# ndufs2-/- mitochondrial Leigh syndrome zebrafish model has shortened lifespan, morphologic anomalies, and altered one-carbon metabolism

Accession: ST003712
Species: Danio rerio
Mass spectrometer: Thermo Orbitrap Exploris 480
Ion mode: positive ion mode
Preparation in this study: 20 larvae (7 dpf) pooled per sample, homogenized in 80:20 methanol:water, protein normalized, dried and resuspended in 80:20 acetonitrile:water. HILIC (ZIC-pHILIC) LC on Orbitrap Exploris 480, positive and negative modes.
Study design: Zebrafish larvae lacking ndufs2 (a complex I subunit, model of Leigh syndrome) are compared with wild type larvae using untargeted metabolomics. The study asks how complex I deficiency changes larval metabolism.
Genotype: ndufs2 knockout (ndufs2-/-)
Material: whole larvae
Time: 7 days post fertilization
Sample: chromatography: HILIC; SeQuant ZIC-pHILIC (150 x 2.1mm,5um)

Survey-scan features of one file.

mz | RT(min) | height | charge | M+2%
979.415 | 8.71 | 9.8e5 | - | -
1056.690 | 8.71 | 9.7e5 | 2 | -
343.113 | 8.71 | 8.9e5 | - | -
1175.297 | 8.71 | 8.9e5 | - | -
1126.698 | 8.71 | 7.2e5 | 2 | -
1088.003 | 8.71 | 6.9e5 | - | -
1175.096 | 8.71 | 5.6e5 | 2 | -
1162.208 | 8.71 | 4.9e5 | - | -
997.168 | 8.71 | 4.9e5 | - | -
958.578 | 8.71 | 4.8e5 | - | -
845.654 | 8.71 | 4.5e5 | - | -
1148.489 | 8.71 | 2.8e5 | 1 | -
672.072 | 8.71 | 2.7e5 | - | -
1152.692 | 8.71 | 2.5e5 | - | -
148.097 | 8.71 | 2.5e5 | - | -
1048.266 | 8.71 | 2.5e5 | - | -
961.077 | 8.71 | 2.5e5 | - | -
888.613 | 8.71 | 2.5e5 | - | -
239.149 | 8.71 | 2.0e5 | - | -
950.671 | 8.73 | 2.0e6 | - | -
405.069 | 8.73 | 1.8e6 | - | -
325.103 | 8.73 | 1.8e6 | - | -
887.996 | 8.73 | 1.7e6 | - | -
1175.197 | 8.73 | 1.5e6 | - | -
1021.180 | 8.73 | 1.3e6 | - | -
1068.816 | 8.73 | 1.3e6 | - | -
888.151 | 8.73 | 1.2e6 | - | -
979.498 | 8.73 | 1.2e6 | - | -
1175.397 | 8.73 | 1.1e6 | - | -
656.098 | 8.73 | 1.1e6 | - | -
1068.361 | 8.73 | 9.5e5 | - | -
1161.707 | 8.73 | 8.6e5 | - | -
302.099 | 8.73 | 8.3e5 | - | -
951.173 | 8.73 | 8.2e5 | - | -
887.842 | 8.73 | 7.7e5 | - | -
333.118 | 8.73 | 7.4e5 | - | -
123.980 | 8.73 | 7.3e5 | - | -
1021.682 | 8.73 | 6.9e5 | - | -
1048.084 | 8.73 | 6.6e5 | - | -
483.047 | 8.73 | 6.1e5 | - | -
